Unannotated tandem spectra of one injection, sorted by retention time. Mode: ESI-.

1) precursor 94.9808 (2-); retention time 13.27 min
# s (>50%)
94.9808
# m (10-50%)
79.9571
# w (<10%)
76.9697

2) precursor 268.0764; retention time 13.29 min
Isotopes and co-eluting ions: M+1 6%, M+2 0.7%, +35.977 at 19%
# s (>50%)
136.0346 135.0314
# m (10-50%)
268.0772 136.0286

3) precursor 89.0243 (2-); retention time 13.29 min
# s (>50%)
89.0243
# w (<10%)
87.0086 71.0135

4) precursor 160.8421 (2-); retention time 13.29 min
# s (>50%)
160.8423

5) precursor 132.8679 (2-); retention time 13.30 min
# s (>50%)
132.8680

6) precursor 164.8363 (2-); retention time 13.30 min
# s (>50%)
164.8371

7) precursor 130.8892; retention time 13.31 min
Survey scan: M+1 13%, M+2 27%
# s (>50%)
130.8894
# m (10-50%)
87.0450
# w (<10%)
113.0245 112.9160 85.0657 69.0342

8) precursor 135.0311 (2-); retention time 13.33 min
# s (>50%)
135.0314
# m (10-50%)
92.0254
# w (<10%)
126.0310 108.0205

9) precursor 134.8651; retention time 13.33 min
# s (>50%)
134.8655
# w (<10%)
126.0310 108.0204 92.0254

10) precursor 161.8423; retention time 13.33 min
# s (>50%)
161.8424
# w (<10%)
119.0364

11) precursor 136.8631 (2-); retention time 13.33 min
# s (>50%)
136.8629
# w (<10%)
93.0346

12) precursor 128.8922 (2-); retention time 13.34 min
# s (>50%)
128.8923
# w (<10%)
141.9231 85.0657 85.0293 59.0132 57.0340

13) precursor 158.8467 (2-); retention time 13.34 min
# s (>50%)
158.8468
# w (<10%)
155.1635 115.0766 114.9493 101.6099 98.3813 97.0658 91.6530 91.6326 73.7356 70.8424 70.4714 66.0196 62.4480 59.0132

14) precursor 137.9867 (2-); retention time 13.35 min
# s (>50%)
137.9868 80.9649 79.9571
# m (10-50%)
93.9729
# w (<10%)
120.9839 119.9763

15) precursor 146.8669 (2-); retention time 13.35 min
# s (>50%)
146.8669
# w (<10%)
129.0191 120.3203 117.3095 91.6330 89.9798 86.9358 85.0293 70.6947 70.5036 66.7096 64.9081 60.0596

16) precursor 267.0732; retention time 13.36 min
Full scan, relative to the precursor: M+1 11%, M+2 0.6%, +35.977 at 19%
# s (>50%)
135.0314
# m (10-50%)
267.0735

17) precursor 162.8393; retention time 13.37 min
# s (>50%)
162.8392

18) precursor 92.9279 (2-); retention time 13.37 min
# s (>50%)
92.9280
# m (10-50%)
93.0345

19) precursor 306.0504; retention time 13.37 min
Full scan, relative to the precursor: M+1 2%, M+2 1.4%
# s (>50%)
268.0772
# m (10-50%)
136.0347 135.0314
# w (<10%)
136.0284

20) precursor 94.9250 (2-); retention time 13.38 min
# s (>50%)
94.9251 79.9571
# w (<10%)
76.9697

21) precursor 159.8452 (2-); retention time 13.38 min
# s (>50%)
159.8453
# m (10-50%)
160.8423
# w (<10%)
160.0405 159.9054

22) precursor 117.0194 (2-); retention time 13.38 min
# s (>50%)
73.0291
# m (10-50%)
117.0194 99.0088

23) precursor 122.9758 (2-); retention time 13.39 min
# s (>50%)
122.9759 94.9808 79.9571
# w (<10%)
64.9698

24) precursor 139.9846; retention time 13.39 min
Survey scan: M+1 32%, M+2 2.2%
# s (>50%)
139.9847 95.9345
# w (<10%)
96.9423 82.9608 81.9529 76.0223

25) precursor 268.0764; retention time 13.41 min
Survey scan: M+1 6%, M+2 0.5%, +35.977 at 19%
# s (>50%)
136.0346 135.0314
# m (10-50%)
268.0772 136.0285

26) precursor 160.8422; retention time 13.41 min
# s (>50%)
160.8423

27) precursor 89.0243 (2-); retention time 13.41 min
# s (>50%)
89.0243
# w (<10%)
87.0086 71.0134

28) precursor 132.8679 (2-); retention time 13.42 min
# s (>50%)
132.8680

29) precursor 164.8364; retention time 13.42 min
# s (>50%)
164.8371

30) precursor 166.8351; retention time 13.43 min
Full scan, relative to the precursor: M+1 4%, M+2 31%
# s (>50%)
166.8356
# w (<10%)
148.9734

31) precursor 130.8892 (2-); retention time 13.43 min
# s (>50%)
130.8894
# w (<10%)
113.0243 87.0450 85.0657 69.0341

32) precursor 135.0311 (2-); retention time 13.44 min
# s (>50%)
135.0314
# m (10-50%)
92.0254
# w (<10%)
126.0311 108.0204

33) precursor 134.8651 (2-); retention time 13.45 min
# s (>50%)
134.8655
# w (<10%)
126.0310 108.0204 92.0254

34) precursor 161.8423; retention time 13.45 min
# s (>50%)
161.8425
# w (<10%)
119.0363

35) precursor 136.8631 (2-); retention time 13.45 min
# s (>50%)
136.8629
# w (<10%)
93.0346

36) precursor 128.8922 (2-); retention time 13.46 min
# s (>50%)
128.8923
# w (<10%)
146.7834 111.0452 91.6330 85.0657 85.0293 59.0133 57.0340

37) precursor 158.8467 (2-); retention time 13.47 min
# s (>50%)
158.8468
# w (<10%)
116.9287 116.0717 115.0765 97.0658 91.6334 83.0500 59.0133

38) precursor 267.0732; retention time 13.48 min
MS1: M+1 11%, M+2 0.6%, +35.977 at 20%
# s (>50%)
135.0314
# m (10-50%)
267.0735

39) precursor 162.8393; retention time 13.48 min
# s (>50%)
162.8392

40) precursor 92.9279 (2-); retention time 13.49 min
# s (>50%)
92.9279
# w (<10%)
113.6282 87.3780 77.1357

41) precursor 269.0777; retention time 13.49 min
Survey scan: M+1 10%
# s (>50%)
135.0314
# m (10-50%)
269.0785 137.0361 136.0347
# w (<10%)
137.0314 136.0285

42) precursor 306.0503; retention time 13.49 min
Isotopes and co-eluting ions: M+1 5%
# s (>50%)
268.0773
# m (10-50%)
136.0347 135.0314
# w (<10%)
270.0814 136.0286

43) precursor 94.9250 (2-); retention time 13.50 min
# s (>50%)
94.9250 79.9571
# w (<10%)
76.9698

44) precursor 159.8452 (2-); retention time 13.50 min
# s (>50%)
159.8453
# m (10-50%)
160.8422

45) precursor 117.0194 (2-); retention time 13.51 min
# s (>50%)
73.0291
# m (10-50%)
117.0194
# w (<10%)
99.0088 59.0132

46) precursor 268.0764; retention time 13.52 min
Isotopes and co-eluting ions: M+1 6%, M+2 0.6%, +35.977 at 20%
# s (>50%)
136.0346 135.0314
# m (10-50%)
268.0773 136.0286

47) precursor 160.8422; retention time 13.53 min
# s (>50%)
160.8423

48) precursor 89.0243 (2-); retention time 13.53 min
# s (>50%)
89.0243
# w (<10%)
87.0087 71.0134

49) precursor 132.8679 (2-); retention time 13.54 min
# s (>50%)
132.8680

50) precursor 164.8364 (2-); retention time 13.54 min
# s (>50%)
164.8369

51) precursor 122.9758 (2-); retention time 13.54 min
# s (>50%)
122.9759 94.9808 79.9571

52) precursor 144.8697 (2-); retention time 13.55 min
# s (>50%)
144.8698
# w (<10%)
150.6707 134.5725 127.0400 111.1533 101.0608 90.2984 87.7289 87.0086 83.9565 83.0500 78.7056 78.0791 74.9398 74.8927 72.9429 59.0132 57.4118

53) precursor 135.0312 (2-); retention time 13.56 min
# s (>50%)
135.0314
# m (10-50%)
92.0254
# w (<10%)
126.0309 108.0205 91.6327

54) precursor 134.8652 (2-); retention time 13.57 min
# s (>50%)
134.8655
# w (<10%)
126.0309 108.0204 92.0254

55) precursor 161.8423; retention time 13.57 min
# s (>50%)
161.8424
# w (<10%)
119.0363

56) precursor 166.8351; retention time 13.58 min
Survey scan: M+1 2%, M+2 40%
# s (>50%)
166.8356
# w (<10%)
148.9733

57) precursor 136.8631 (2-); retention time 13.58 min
# s (>50%)
136.8629
# w (<10%)
93.0346

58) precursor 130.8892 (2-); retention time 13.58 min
# s (>50%)
130.8894
# m (10-50%)
87.0450
# w (<10%)
113.0246 91.6334 89.0436 88.0402 85.0659 69.0342

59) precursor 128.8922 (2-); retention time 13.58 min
# s (>50%)
128.8923
# w (<10%)
111.0453 85.0656 85.0294 59.0132 57.0340

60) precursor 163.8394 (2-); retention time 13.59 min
# s (>50%)
163.8398
# w (<10%)
164.8370

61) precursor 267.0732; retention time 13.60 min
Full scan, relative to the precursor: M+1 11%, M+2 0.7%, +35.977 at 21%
# s (>50%)
135.0314
# m (10-50%)
267.0735

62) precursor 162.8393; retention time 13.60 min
# s (>50%)
162.8392

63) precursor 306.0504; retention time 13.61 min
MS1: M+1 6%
# s (>50%)
268.0773
# m (10-50%)
136.0347 135.0314
# w (<10%)
270.0817 136.0285

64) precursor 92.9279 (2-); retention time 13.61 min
# s (>50%)
92.9280
# w (<10%)
74.2210 68.5581 67.6995 63.0787

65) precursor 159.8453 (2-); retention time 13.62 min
# s (>50%)
159.8453
# m (10-50%)
160.8423

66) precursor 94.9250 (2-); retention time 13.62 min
# s (>50%)
94.9251
# m (10-50%)
79.9571
# w (<10%)
103.4145 80.3909 76.9698 76.5769 75.4384 73.8537 56.8804

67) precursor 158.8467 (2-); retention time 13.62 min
# s (>50%)
158.8468
# w (<10%)
116.9285 115.0764 97.0659 91.6320 59.0132

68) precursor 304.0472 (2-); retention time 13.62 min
# s (>50%)
268.0772
# m (10-50%)
136.0348 135.0314
# w (<10%)
136.0287

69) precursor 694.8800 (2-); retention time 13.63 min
# s (>50%)
290.0884
# m (10-50%)
262.0934 143.0352 142.0512 113.0245 101.0244 100.0405
# w (<10%)
1177.2094 698.5565 664.3992 536.5046 202.0724 161.0458 154.0514 138.0563 126.0559 119.0351 112.0404

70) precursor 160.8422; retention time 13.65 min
# s (>50%)
160.8423

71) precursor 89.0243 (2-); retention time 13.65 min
# s (>50%)
89.0243
# w (<10%)
87.0086 71.0135

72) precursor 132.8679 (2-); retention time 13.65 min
# s (>50%)
132.8680

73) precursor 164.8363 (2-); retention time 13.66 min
# s (>50%)
164.8372

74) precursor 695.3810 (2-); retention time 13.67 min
# s (>50%)
290.0885
# m (10-50%)
142.0510 126.0562 113.0246 101.0244
# w (<10%)
1354.7898 1230.1403 1093.4775 639.0891 576.4580 565.9328 536.5034 514.3199 202.0720 141.9791 119.0351 112.0407 100.0405

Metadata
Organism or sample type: Mus musculus
MS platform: Thermo Exactive Plus Orbitrap
Sample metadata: method: HILIC, negative mode; treatment: cystine starvation; time: 9 h; material: bone marrow-derived macrophages; genotype: wild type; chromatography: HILIC; XBridge BEH Amide (150 x 2.1mm, 2.5um)
Dataset: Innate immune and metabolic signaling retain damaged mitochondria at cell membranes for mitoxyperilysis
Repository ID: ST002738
